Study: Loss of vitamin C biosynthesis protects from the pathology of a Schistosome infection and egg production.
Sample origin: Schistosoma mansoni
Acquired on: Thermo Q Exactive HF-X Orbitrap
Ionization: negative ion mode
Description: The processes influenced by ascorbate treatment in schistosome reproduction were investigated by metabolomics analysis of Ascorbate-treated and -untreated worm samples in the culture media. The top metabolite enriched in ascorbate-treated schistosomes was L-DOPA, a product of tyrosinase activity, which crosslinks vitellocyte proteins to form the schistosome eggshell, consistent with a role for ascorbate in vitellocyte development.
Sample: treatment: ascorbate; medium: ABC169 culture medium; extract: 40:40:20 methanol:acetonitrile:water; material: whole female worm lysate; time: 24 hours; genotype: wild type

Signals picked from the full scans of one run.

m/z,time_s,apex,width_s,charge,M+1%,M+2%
331.264,66,1.3e7,5,-,-,-
327.180,66,1.1e7,9,-,-,-
283.175,66,1.0e7,8,1,21,-
329.249,66,9.3e6,7,-,-,-
327.233,66,9.2e6,6,1,29,-
307.195,66,8.5e6,8,-,-,-
435.958,66,6.5e6,3,-,-,-
473.283,66,5.9e6,6,-,-,-
339.290,66,5.0e6,3,-,-,-
256.228,66,4.9e6,6,-,-,-
339.327,66,4.8e6,7,-,-,-
330.252,66,3.9e6,5,-,-,-
421.155,66,3.5e6,9,-,-,-
313.275,66,2.9e6,11,-,-,-
355.168,66,2.9e6,9,-,-,-
325.275,66,2.8e6,10,-,-,-
255.233,68,4.3e9,10,1,16,1
239.202,68,4.0e7,9,1,15,-
297.244,68,3.1e7,9,1,17,-
206.163,68,2.1e7,15,-,-,-
511.473,68,1.9e7,7,1,32,-
195.139,68,1.8e7,10,-,-,-
167.144,68,1.7e7,11,1,10,-
279.233,68,1.4e7,9,-,-,-
225.186,68,1.1e7,9,-,-,-
539.504,68,9.8e6,8,1,39,-
283.355,68,9.4e6,9,-,-,-
283.177,68,9.2e6,11,1,23,-
154.063,68,8.2e6,12,-,-,-
367.358,68,6.1e6,11,1,36,-
223.134,68,5.7e6,10,-,-,-
295.228,68,5.3e6,9,-,-,-
325.166,68,4.5e6,11,-,-,-
351.221,68,4.2e6,9,-,-,-
225.025,68,3.9e6,10,-,-,-
301.218,68,3.4e6,11,-,-,-
139.040,68,3.3e6,6,-,-,-
224.028,68,3.2e6,9,-,-,-
409.405,68,3.1e6,7,-,-,-
308.268,68,3.1e6,9,-,-,-
211.134,69,1.1e8,12,-,-,-
241.217,69,8.9e7,10,1,13,-
239.129,69,1.8e7,11,1,20,-
253.218,69,1.6e7,10,1,18,40
283.257,69,8.6e6,7,1,30,-
283.228,69,5.0e6,9,-,-,-
236.096,69,4.4e6,7,-,-,-
229.181,69,4.2e6,5,-,-,-
445.200,69,3.4e6,9,-,-,-
227.202,70,1.4e8,9,1,16,-
213.186,70,4.8e7,5,1,11,-
255.240,70,2.2e7,11,-,-,-
447.134,70,1.1e7,9,1,20,-
319.228,70,4.3e6,8,-,-,-
101.061,70,3.7e6,9,-,-,-
341.207,70,3.6e6,9,-,-,-
353.343,70,3.5e6,10,-,-,-
253.181,70,3.4e6,10,-,-,-
341.306,70,3.3e6,8,-,-,-
269.212,71,4.8e7,8,1,21,-
293.176,71,2.9e7,7,1,21,-
299.259,71,2.1e7,9,1,19,-
236.105,71,1.4e7,6,-,-,-
269.140,71,1.1e7,7,-,-,-
207.139,71,1.0e7,8,1,14,-
255.161,71,9.0e6,9,-,-,-
297.148,71,8.5e6,6,-,-,-
255.245,71,6.3e6,8,-,-,-
313.239,71,5.5e6,12,1,23,-
722.513,71,5.1e6,8,1,39,-
255.257,71,3.9e6,9,-,-,-
199.170,72,2.0e8,7,1,12,-
197.155,72,5.5e7,7,1,15,-
221.155,72,2.3e7,12,1,20,-
255.197,72,1.4e7,9,1,17,-
233.155,72,1.3e7,8,1,20,-
241.181,72,1.1e7,8,1,11,-
465.304,72,8.4e6,11,-,-,-
257.212,72,8.3e6,11,-,-,-
283.192,72,7.7e6,7,-,-,-
211.170,72,6.7e6,10,-,-,-
220.147,72,6.3e6,7,-,-,-
286.130,72,6.2e6,5,-,-,-
135.971,72,5.5e6,10,-,-,-
857.519,72,4.6e6,8,1,45,-
332.174,72,4.6e6,11,-,-,-
311.223,72,4.4e6,10,-,-,-
219.103,72,3.9e6,9,-,-,-
285.244,72,3.7e6,9,-,-,-
166.040,72,3.0e6,6,-,-,-
417.211,72,3.0e6,10,-,-,-
239.165,72,3.0e6,9,-,-,-
365.343,72,3.0e6,11,-,-,-
283.155,72,2.9e6,9,-,-,-
209.155,73,7.7e7,3,1,21,-
185.155,73,6.7e7,6,1,11,-
271.228,73,4.6e7,8,1,17,-
165.041,73,2.7e7,8,-,-,-
885.551,73,2.2e7,7,1,43,18
183.139,73,2.0e7,8,1,10,-
225.150,73,1.1e7,8,1,17,-
255.254,73,5.3e6,7,-,-,-
225.391,73,4.4e6,11,-,-,-
225.062,73,4.4e6,8,-,-,-
861.550,73,3.3e6,6,1,73,-
149.010,73,3.3e6,10,-,-,-
390.240,73,3.2e6,6,-,-,-
255.124,73,3.2e6,14,-,-,-
909.549,73,3.1e6,6,-,-,-
99.045,73,3.1e6,18,-,-,-
292.083,74,6.1e7,6,1,16,-
838.561,74,9.6e6,7,1,56,-
227.165,74,8.5e6,7,1,16,-
215.165,74,7.3e6,9,-,-,-
285.207,74,7.0e6,8,-,-,-
229.145,74,5.1e6,8,-,-,-
283.257,74,4.9e6,6,-,-,-
834.529,74,4.5e6,8,1,67,-
257.140,74,3.8e6,11,-,-,-
269.176,74,3.0e6,7,-,-,-
171.139,75,1.5e8,5,1,8,-
253.145,75,1.3e8,6,1,13,-
169.123,75,1.7e7,7,1,11,-
187.134,75,1.3e7,7,-,-,-
248.093,75,9.3e6,6,-,-,-
810.530,75,6.1e6,8,1,53,-
836.546,75,6.0e6,8,1,64,-
350.198,75,5.9e6,6,-,-,-
249.032,75,4.8e6,5,-,-,-
201.150,75,4.2e6,8,-,-,-
315.254,75,3.8e6,14,-,-,-
243.197,75,3.8e6,7,-,-,-
181.160,75,3.3e6,8,-,-,-
157.123,77,4.1e8,6,1,9,-
155.108,77,1.7e8,5,1,8,-
213.150,77,3.8e7,6,1,11,-
227.129,77,9.3e6,9,-,-,-
262.096,77,8.8e6,5,-,-,-
241.145,77,7.4e6,8,-,-,-
215.129,77,5.6e6,7,-,-,-
243.160,77,5.1e6,6,-,-,-
187.007,77,4.3e6,5,-,-,-
221.082,77,3.6e6,3,-,-,-
125.097,77,3.2e6,7,-,-,-
157.123,78,3.4e8,6,1,11,-
248.080,78,2.6e8,5,2,24,-
192.049,78,1.7e8,3,1,9,-
599.320,78,1.6e8,5,-,-,-
333.092,78,1.0e8,5,-,-,-
143.108,78,6.4e7,3,-,-,-
289.102,78,3.5e7,5,-,-,-
241.072,78,3.3e7,5,-,-,-
255.088,78,3.1e7,3,2,29,-
249.078,78,2.7e7,3,-,-,-
173.118,78,2.1e7,5,1,13,-
101.061,78,1.6e7,3,-,-,-
199.134,78,1.6e7,6,-,-,-
169.087,78,9.2e6,6,-,-,-
277.156,78,9.0e6,3,-,-,-
497.168,78,6.6e6,5,-,-,-
243.172,78,6.3e6,5,-,-,-
201.113,78,5.6e6,5,-,-,-
243.124,78,5.3e6,5,-,-,-
177.092,78,3.4e6,6,-,-,-
153.056,78,3.3e6,6,-,-,-
528.310,78,2.9e6,5,-,-,-
201.077,78,2.9e6,6,-,-,-
135.045,79,2.5e8,10,1,8,-
129.092,79,1.1e8,3,1,6,-
115.076,79,1.0e8,5,1,6,-
171.103,79,3.7e7,3,-,-,-
185.082,79,2.1e7,5,-,-,-
554.346,79,1.5e7,5,1,24,-
480.310,79,1.4e7,6,1,25,-
436.284,79,1.1e7,5,-,-,-
582.378,79,1.1e7,6,1,32,-
185.118,79,1.0e7,6,-,-,-
143.071,79,9.1e6,5,-,-,-
187.098,79,8.8e6,6,-,-,-
127.076,79,8.2e6,6,-,-,-
141.092,79,8.1e6,5,-,-,-
199.098,79,6.1e6,5,-,-,-
508.341,79,5.4e6,6,1,28,-
163.076,79,4.8e6,5,-,-,-
113.061,79,4.7e6,7,-,-,-
597.305,79,4.7e6,5,-,-,-
242.176,79,4.7e6,3,-,-,-
151.076,79,4.4e6,9,-,-,-
149.061,79,4.3e6,6,-,-,-
524.299,79,4.3e6,3,-,-,-
195.066,79,3.5e6,8,-,-,-
203.129,79,3.2e6,5,-,-,-
580.362,79,3.2e6,5,-,-,-
462.299,79,3.0e6,5,-,-,-
101.061,80,4.3e7,6,-,-,-
119.035,80,5.9e6,5,-,-,-
99.009,80,5.1e6,6,-,-,-
129.056,84,1.1e7,19,-,-,-
131.035,84,4.7e6,15,-,-,-
99.009,87,6.7e6,18,-,-,-
218.104,87,6.4e6,15,-,-,-
135.045,88,1.4e8,15,-,-,-
119.035,89,6.6e6,7,-,-,-
119.035,94,8.8e6,7,-,-,-
157.123,94,6.8e6,16,-,-,-
87.045,96,5.1e6,11,-,-,-
101.061,100,1.0e7,12,-,-,-
119.035,101,9.0e6,24,-,-,-
87.045,104,6.2e6,9,-,-,-
136.048,105,8.0e6,16,-,-,-
114.936,107,1.3e7,9,-,-,-
87.045,107,6.5e6,10,-,-,-
114.936,111,2.4e7,3,-,-,-
128.035,111,6.9e6,19,-,-,-
94.981,113,1.7e7,6,-,-,-
108.996,114,5.2e6,15,-,-,-
147.947,115,6.5e6,9,-,-,-
244.029,115,4.0e6,24,1,10,5
166.054,115,3.1e6,23,-,-,-
135.045,116,8.4e7,9,-,-,-
256.236,117,2.4e7,25,-,-,-
135.945,117,5.9e6,9,-,-,-
135.045,121,8.3e7,14,-,-,-
114.936,121,7.7e7,8,-,-,-
94.981,121,2.3e7,7,-,-,-
135.945,122,6.7e6,6,1,4,-
114.936,124,8.1e7,6,-,-,-
94.981,125,2.0e7,14,-,-,-
141.017,126,8.3e6,48,1,5,-
116.934,128,4.2e7,8,-,-,-
157.123,128,6.4e6,22,-,-,-
155.002,129,1.2e7,10,-,-,-
147.947,129,7.6e6,5,-,-,-
101.061,130,9.4e6,7,-,-,-
135.045,133,6.6e7,15,-,-,-
123.902,133,1.9e7,5,-,-,-
135.945,133,6.1e6,17,-,-,-
116.934,134,6.7e7,8,-,-,-
173.950,134,7.6e6,17,-,-,-
101.061,134,7.6e6,6,-,-,-
114.936,136,1.4e8,7,-,-,-
114.936,138,1.6e8,6,-,-,-
127.897,140,3.4e6,40,-,-,-
114.936,141,2.1e8,6,-,-,-
203.869,141,1.2e7,12,-,-,-
173.950,145,1.2e7,25,-,-,-
206.960,145,7.3e6,36,-,-,-
175.948,145,5.0e6,33,-,-,-
208.958,145,2.9e6,36,1,8,-
114.936,146,2.3e8,5,-,-,-
135.045,146,4.6e7,7,-,-,-
123.902,146,2.1e7,5,-,-,-
325.184,146,7.4e6,54,1,18,-
311.169,146,6.5e6,54,1,21,6
135.945,146,4.8e6,12,-,-,-
339.200,146,4.7e6,54,1,21,6
298.943,146,2.9e6,19,-,-,-
203.869,147,1.9e7,10,-,-,-
116.934,148,1.2e8,15,-,-,-
87.045,148,7.9e6,9,-,-,-
129.092,150,5.5e6,17,-,-,-
127.040,154,7.9e6,34,-,-,-
135.945,154,3.8e6,12,-,-,-
114.959,158,4.3e6,5,-,-,-
114.936,160,3.9e8,6,1,2,43
294.800,160,4.4e6,8,-,-,-
292.802,160,3.2e6,8,-,-,-
203.869,162,3.5e7,9,1,2,88
123.902,162,2.5e7,18,-,-,-
130.931,162,9.7e6,11,-,-,-
207.865,162,5.9e6,12,-,-,-
132.929,162,3.8e6,28,-,-,-
103.957,162,3.4e6,41,-,-,-
236.879,162,2.8e6,22,-,-,-
129.092,163,1.5e7,6,1,6,-
147.947,163,1.5e7,36,1,3,43
115.076,163,1.2e7,10,-,-,-
101.061,163,1.2e7,5,-,-,-
114.934,163,3.0e6,10,-,-,-
116.934,164,1.3e8,3,-,-,-
244.029,164,1.1e7,7,1,10,-
125.900,164,8.8e6,46,-,-,-
125.899,164,5.2e6,41,-,-,-
214.833,164,5.0e6,15,-,-,-
212.835,164,4.3e6,31,-,-,-
135.971,165,1.1e8,6,1,2,4
115.076,165,6.7e7,3,1,5,-
192.049,165,3.7e7,6,1,5,4
333.092,165,2.3e7,6,1,16,5
207.012,165,2.1e7,5,1,9,3
171.103,165,2.0e7,6,1,9,-
129.056,165,1.6e7,11,1,5,-
181.992,165,1.1e7,6,-,-,-
180.034,165,1.0e7,5,1,5,-
137.024,165,8.3e6,6,-,-,-
289.102,165,8.0e6,6,1,14,-
139.007,165,6.3e6,6,-,-,-
173.118,165,6.2e6,6,-,-,-
239.051,165,5.6e6,3,-,-,-
127.076,165,4.6e6,5,-,-,-
283.119,165,4.5e6,6,-,-,-
163.076,165,4.5e6,5,-,-,-
187.098,165,4.1e6,6,-,-,-
121.041,165,3.7e6,6,-,-,-
185.028,165,3.5e6,6,-,-,-
135.045,166,3.3e8,3,1,10,-
171.012,166,1.4e8,5,1,7,3
185.082,166,1.9e7,5,1,8,-
101.061,166,1.6e7,10,1,5,-
255.088,166,1.4e7,6,2,25,-
165.019,166,9.1e6,27,1,8,-
241.072,166,9.1e6,8,2,21,-
145.087,166,8.4e6,5,-,-,-
554.346,166,8.0e6,6,1,26,-
249.078,166,7.7e6,6,2,22,-
582.378,166,5.7e6,7,1,41,5
149.061,166,5.6e6,5,-,-,-
262.096,166,4.6e6,5,2,26,-
277.156,166,4.6e6,5,1,19,-
195.066,166,4.3e6,5,-,-,-
243.171,166,3.9e6,5,-,-,-
199.007,166,3.8e6,6,-,-,-
157.087,166,3.4e6,7,-,-,-
199.098,166,3.4e6,6,-,-,-
508.341,166,3.1e6,7,1,24,-
233.030,166,2.9e6,5,-,-,-
242.176,166,2.9e6,5,-,-,-
113.061,166,2.8e6,5,-,-,-
248.080,167,8.7e7,6,2,30,-
436.283,167,2.8e7,5,1,21,3
480.310,167,2.8e7,5,1,22,3
885.551,167,1.0e7,5,1,57,13
464.315,167,9.7e6,5,1,25,-
386.146,167,6.8e6,6,1,16,-
462.299,167,6.3e6,5,1,28,-
506.325,167,5.8e6,5,1,28,-
452.278,167,5.7e6,6,1,18,-
478.294,167,3.8e6,5,1,23,-
528.309,167,3.3e6,6,1,21,-
99.009,168,4.4e6,8,-,-,-
838.562,168,3.4e6,7,1,51,-
87.045,170,1.1e7,19,1,4,-
94.981,172,2.2e7,14,-,-,-
141.017,173,6.1e6,9,-,-,-
233.105,174,5.3e6,14,1,13,-
119.035,175,4.0e6,6,-,-,-
87.045,177,1.1e7,17,-,-,-
121.029,180,9.1e6,19,-,-,-
135.945,180,7.7e6,20,-,-,-
166.054,181,2.9e6,44,1,6,5
135.074,182,3.2e6,9,-,-,-
94.981,184,2.5e7,16,-,-,-
155.002,184,1.0e7,32,-,-,-
117.056,184,7.8e6,29,-,-,-
135.045,187,2.6e8,8,-,-,-
87.045,191,9.3e6,7,-,-,-
101.061,191,8.2e6,9,-,-,-
135.045,193,2.3e8,8,-,-,-
111.020,193,6.6e6,8,1,4,-
111.020,196,7.9e6,11,1,4,-
353.049,197,7.7e7,16,1,20,4
99.009,197,7.0e6,31,-,-,-
131.035,197,4.3e6,50,-,-,-
599.320,198,5.1e7,17,1,28,6
121.030,198,1.4e7,23,-,-,-
94.981,199,2.0e7,6,-,-,-
87.045,200,1.1e7,14,-,-,-
114.936,202,3.9e6,11,-,-,-
85.030,209,3.4e6,19,-,-,-
121.030,210,1.2e7,8,-,-,-
135.971,210,4.6e6,32,-,-,-
94.981,214,3.9e6,7,-,-,-
121.030,217,1.3e7,7,-,-,-
87.045,217,1.1e7,21,-,-,-
121.030,220,1.2e7,5,-,-,-
87.045,220,8.7e6,5,-,-,-
119.035,220,5.5e6,5,-,-,-
94.981,220,3.3e6,10,-,-,-
87.045,223,1.0e7,6,-,-,-
101.061,224,3.3e6,11,-,-,-
384.972,224,3.2e6,128,-,-,-
87.045,226,1.0e7,10,-,-,-
85.030,229,6.0e6,8,-,-,-
85.030,232,6.4e6,11,1,3,-
119.035,233,6.4e6,6,-,-,-
119.035,236,7.4e6,8,-,-,-
129.056,237,8.8e6,13,-,-,-
133.992,237,3.7e6,13,1,3,4
128.942,239,1.0e7,6,1,1,3
99.009,239,7.4e6,22,1,4,-
131.035,239,5.2e6,27,-,-,-
101.061,239,3.2e6,6,-,-,-
119.035,241,7.9e6,7,-,-,-
101.061,244,3.2e6,14,-,-,-
128.942,245,1.5e7,9,-,-,-
117.056,245,6.5e6,31,-,-,-
130.939,245,4.3e6,9,-,-,-
134.047,248,9.7e6,21,1,6,-
135.971,252,2.9e6,16,-,-,-
85.030,253,4.4e6,10,-,-,-
